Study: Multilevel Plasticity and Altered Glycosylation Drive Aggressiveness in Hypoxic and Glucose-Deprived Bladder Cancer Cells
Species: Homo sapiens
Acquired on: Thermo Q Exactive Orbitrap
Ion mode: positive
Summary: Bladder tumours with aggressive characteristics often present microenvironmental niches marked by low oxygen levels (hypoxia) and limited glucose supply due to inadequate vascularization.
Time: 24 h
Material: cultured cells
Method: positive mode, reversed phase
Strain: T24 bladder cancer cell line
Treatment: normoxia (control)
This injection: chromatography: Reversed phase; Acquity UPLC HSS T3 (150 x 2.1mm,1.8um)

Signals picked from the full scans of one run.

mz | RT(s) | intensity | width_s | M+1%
1011.8900 | 643 | 6.4e4 | 19 | -
85.0766 | 643 | 6.3e4 | 81 | -
1025.9085 | 643 | 6.3e4 | 17 | -
449.3973 | 643 | 5.0e4 | 11 | -
470.3783 | 643 | 4.9e4 | 12 | -
170.0964 | 644 | 1.8e5 | 329 | -
109.0110 | 644 | 1.4e5 | 307 | -
537.4119 | 644 | 1.3e5 | 325 | -
139.9877 | 644 | 8.7e4 | 18 | -
156.9907 | 644 | 7.9e4 | 18 | -
516.4560 | 644 | 7.6e4 | 170 | -
180.0639 | 644 | 6.5e4 | 32 | -
1023.8922 | 644 | 6.0e4 | 39 | -
535.5076 | 644 | 5.5e4 | 9 | -
163.1481 | 646 | 2.6e5 | 5 | -
179.0717 | 646 | 1.5e5 | 324 | -
170.1539 | 646 | 1.3e5 | 8 | -
1037.9078 | 646 | 7.1e4 | 197 | -
109.0845 | 646 | 6.5e4 | 204 | -
123.0807 | 646 | 5.8e4 | 7 | -
175.1481 | 647 | 3.2e5 | 5 | -
408.3081 | 647 | 2.3e5 | 5 | -
214.1800 | 647 | 1.6e5 | 5 | -
462.4089 | 647 | 1.3e5 | 354 | -
149.1325 | 647 | 1.0e5 | 16 | -
426.4090 | 647 | 9.7e4 | 181 | -
135.1171 | 647 | 7.8e4 | 19 | -
126.0914 | 647 | 7.8e4 | 401 | -
105.0703 | 647 | 7.6e4 | 24 | -
412.3934 | 647 | 6.7e4 | 54 | -
161.1324 | 647 | 5.4e4 | 12 | -
134.0635 | 648 | 2.4e5 | 358 | -
513.4120 | 648 | 2.0e5 | 164 | -
109.0764 | 648 | 1.3e5 | 320 | -
111.0206 | 648 | 1.2e5 | 31 | -
424.3936 | 648 | 1.1e5 | 158 | -
418.3465 | 648 | 9.3e4 | 141 | -
458.3778 | 648 | 8.4e4 | 313 | -
406.3464 | 648 | 6.9e4 | 119 | -
1049.9084 | 648 | 6.5e4 | 26 | -
174.0909 | 648 | 5.7e4 | 17 | -
81.0177 | 648 | 5.0e4 | 13 | -
136.0371 | 650 | 2.0e5 | 19 | -
313.2734 | 650 | 1.0e5 | 12 | -
552.4315 | 650 | 9.5e4 | 303 | -
134.0966 | 650 | 8.3e4 | 139 | -
186.2216 | 650 | 6.8e4 | 108 | -
75.6084 | 650 | 5.9e4 | 15 | -
763.5587 | 650 | 5.5e4 | 11 | -
543.3823 | 651 | 3.4e5 | 5 | -
135.9804 | 651 | 3.4e5 | 16 | -
88.0763 | 651 | 3.0e5 | 402 | -
136.0651 | 651 | 2.9e5 | 26 | -
136.0388 | 651 | 1.9e5 | 11 | -
446.3780 | 651 | 1.2e5 | 273 | -
144.1747 | 651 | 1.2e5 | 368 | -
444.3623 | 651 | 1.0e5 | 306 | -
455.4255 | 651 | 6.9e4 | 89 | -
443.4439 | 651 | 6.6e4 | 132 | -
585.5044 | 651 | 5.4e4 | 17 | -
575.4269 | 651 | 5.0e4 | 31 | -
137.0209 | 652 | 3.0e5 | 314 | -
700.5704 | 652 | 2.3e5 | 11 | -
136.0117 | 652 | 2.2e5 | 12 | -
136.1119 | 652 | 2.0e5 | 553 | -
440.4247 | 654 | 1.7e5 | 255 | -
496.4215 | 654 | 1.2e5 | 7 | -
414.4091 | 654 | 8.9e4 | 317 | -
465.4284 | 654 | 7.2e4 | 259 | -
106.0655 | 655 | 3.2e5 | 852 | -
175.1481 | 655 | 2.6e5 | 8 | -
136.0301 | 655 | 2.4e5 | 18 | -
159.0997 | 655 | 1.7e5 | 544 | -
452.3945 | 655 | 1.3e5 | 7 | -
607.4880 | 655 | 7.0e4 | 89 | -
167.1066 | 655 | 6.8e4 | 275 | -
193.1587 | 656 | 3.5e5 | 8 | -
191.1429 | 656 | 3.2e5 | 7 | -
211.1692 | 656 | 3.2e5 | 7 | -
173.1325 | 656 | 2.7e5 | 8 | -
1048.7689 | 656 | 2.4e5 | 9 | 76
163.1480 | 656 | 2.2e5 | 8 | -
181.1586 | 656 | 2.1e5 | 8 | -
227.1640 | 656 | 1.5e5 | 5 | -
131.0857 | 656 | 8.0e4 | 5 | -
130.0434 | 656 | 5.7e4 | 13 | -
110.0604 | 656 | 4.9e4 | 11 | -
476.4246 | 658 | 1.4e5 | 225 | -
780.5507 | 658 | 1.3e5 | 178 | -
190.1260 | 658 | 1.2e5 | 370 | -
410.3778 | 658 | 1.2e5 | 154 | -
160.0790 | 658 | 8.8e4 | 193 | -
523.3967 | 658 | 8.1e4 | 61 | -
338.3414 | 658 | 7.3e4 | 77 | -
147.9837 | 658 | 7.0e4 | 55 | -
596.5079 | 658 | 6.4e4 | 32 | -
504.4313 | 659 | 2.7e5 | 260 | -
551.4274 | 659 | 2.3e5 | 324 | -
349.2371 | 659 | 1.6e5 | 15 | -
800.4706 | 659 | 1.4e5 | 100 | -
448.3935 | 659 | 1.2e5 | 328 | -
467.4265 | 659 | 1.2e5 | 163 | -
138.0279 | 659 | 9.6e4 | 329 | -
430.3465 | 659 | 8.9e4 | 203 | -
1049.9083 | 659 | 6.7e4 | 272 | -
421.3654 | 659 | 5.8e4 | 18 | -
396.3622 | 659 | 5.8e4 | 102 | -
910.2345 | 659 | 5.7e4 | 15 | -
435.3815 | 659 | 5.6e4 | 9 | -
151.1117 | 659 | 5.3e4 | 8 | -
469.4430 | 660 | 2.1e5 | 185 | 37
172.1154 | 660 | 2.0e5 | 9 | -
438.4092 | 660 | 1.4e5 | 230 | -
488.4246 | 660 | 9.1e4 | 208 | -
536.4934 | 660 | 6.4e4 | 34 | -
575.4273 | 660 | 5.6e4 | 13 | -
562.5343 | 660 | 5.1e4 | 18 | -
271.2742 | 662 | 3.5e5 | 5 | -
525.4121 | 662 | 1.5e5 | 293 | -
480.4319 | 662 | 1.1e5 | 165 | -
602.4946 | 662 | 5.2e4 | 5 | -
486.4088 | 662 | 5.0e4 | 9 | -
528.4315 | 663 | 2.4e5 | 290 | -
136.0041 | 663 | 1.8e5 | 39 | -
528.4812 | 663 | 1.7e5 | 324 | -
499.4507 | 663 | 9.0e4 | 306 | -
194.0800 | 663 | 6.0e4 | 9 | -
811.6011 | 663 | 5.6e4 | 8 | -
129.1104 | 663 | 5.2e4 | 17 | -
587.4841 | 663 | 4.9e4 | 9 | -
121.0650 | 664 | 6.1e4 | 32 | -
116.0709 | 666 | 5.5e4 | 15 | -
152.0329 | 667 | 2.6e5 | 315 | -
482.4473 | 667 | 1.7e5 | 253 | -
549.4108 | 667 | 8.0e4 | 167 | -
465.4102 | 667 | 7.0e4 | 53 | -
174.0911 | 667 | 5.8e4 | 11 | -
161.1324 | 667 | 4.8e4 | 16 | -
510.4377 | 668 | 1.2e5 | 9 | -
441.4280 | 668 | 5.2e4 | 8 | -
709.5129 | 670 | 8.6e4 | 96 | -
392.2872 | 670 | 7.1e4 | 20 | -
683.4894 | 670 | 5.8e4 | 11 | -
153.1275 | 670 | 5.7e4 | 15 | -
165.1135 | 670 | 5.1e4 | 19 | -
764.5713 | 671 | 1.9e5 | 96 | 54
408.3619 | 671 | 1.1e5 | 193 | -
508.5094 | 671 | 7.3e4 | 40 | -
518.5016 | 671 | 6.5e4 | 61 | -
109.0845 | 671 | 6.4e4 | 44 | -
560.4515 | 671 | 6.3e4 | 39 | -
520.5096 | 671 | 6.3e4 | 32 | -
586.4647 | 671 | 6.0e4 | 19 | -
838.5830 | 671 | 5.3e4 | 12 | -
577.4979 | 671 | 5.2e4 | 13 | -
540.4806 | 672 | 3.5e5 | 321 | 23
576.4801 | 672 | 2.1e5 | 313 | -
515.4821 | 672 | 2.0e5 | 333 | -
513.4662 | 672 | 1.7e5 | 324 | 42
518.4059 | 672 | 1.7e5 | 5 | -
562.4648 | 672 | 1.6e5 | 319 | -
792.6040 | 672 | 1.6e5 | 92 | 50
537.4674 | 672 | 1.5e5 | 310 | -
526.4659 | 672 | 1.5e5 | 159 | -
539.4840 | 672 | 1.3e5 | 305 | -
549.4678 | 672 | 1.2e5 | 319 | -
535.4525 | 672 | 1.2e5 | 61 | 52
612.1601 | 672 | 1.2e5 | 8 | 53
561.4676 | 672 | 1.2e5 | 275 | -
573.4679 | 672 | 8.6e4 | 273 | -
514.4162 | 672 | 8.3e4 | 154 | -
465.4658 | 672 | 6.9e4 | 97 | -
760.2189 | 672 | 6.3e4 | 11 | -
571.4515 | 672 | 5.8e4 | 16 | -
236.1128 | 672 | 5.4e4 | 11 | -
663.3944 | 672 | 5.2e4 | 13 | -
737.5444 | 674 | 2.3e5 | 92 | -
491.4819 | 674 | 2.2e5 | 321 | 39
503.4816 | 674 | 2.2e5 | 309 | 35
479.4819 | 674 | 2.1e5 | 296 | 35
550.4653 | 674 | 1.6e5 | 322 | -
136.0378 | 674 | 1.6e5 | 30 | -
523.4529 | 674 | 1.2e5 | 92 | 46
489.4663 | 674 | 1.2e5 | 320 | -
477.4661 | 674 | 1.1e5 | 268 | -
574.4649 | 674 | 1.1e5 | 319 | -
547.4529 | 674 | 1.0e5 | 80 | -
722.4888 | 674 | 9.8e4 | 35 | -
496.5079 | 674 | 7.3e4 | 306 | -
597.5047 | 674 | 7.0e4 | 62 | -
486.4090 | 674 | 6.2e4 | 9 | -
604.5104 | 674 | 5.7e4 | 31 | -
579.4982 | 674 | 5.5e4 | 12 | -
453.4097 | 674 | 5.0e4 | 16 | -
730.5361 | 675 | 2.7e5 | 131 | 49
516.4829 | 675 | 1.1e5 | 311 | -
548.4518 | 675 | 6.1e4 | 61 | -
466.4118 | 677 | 8.5e4 | 8 | -
910.2342 | 677 | 7.0e4 | 263 | -
702.5599 | 677 | 6.4e4 | 24 | -
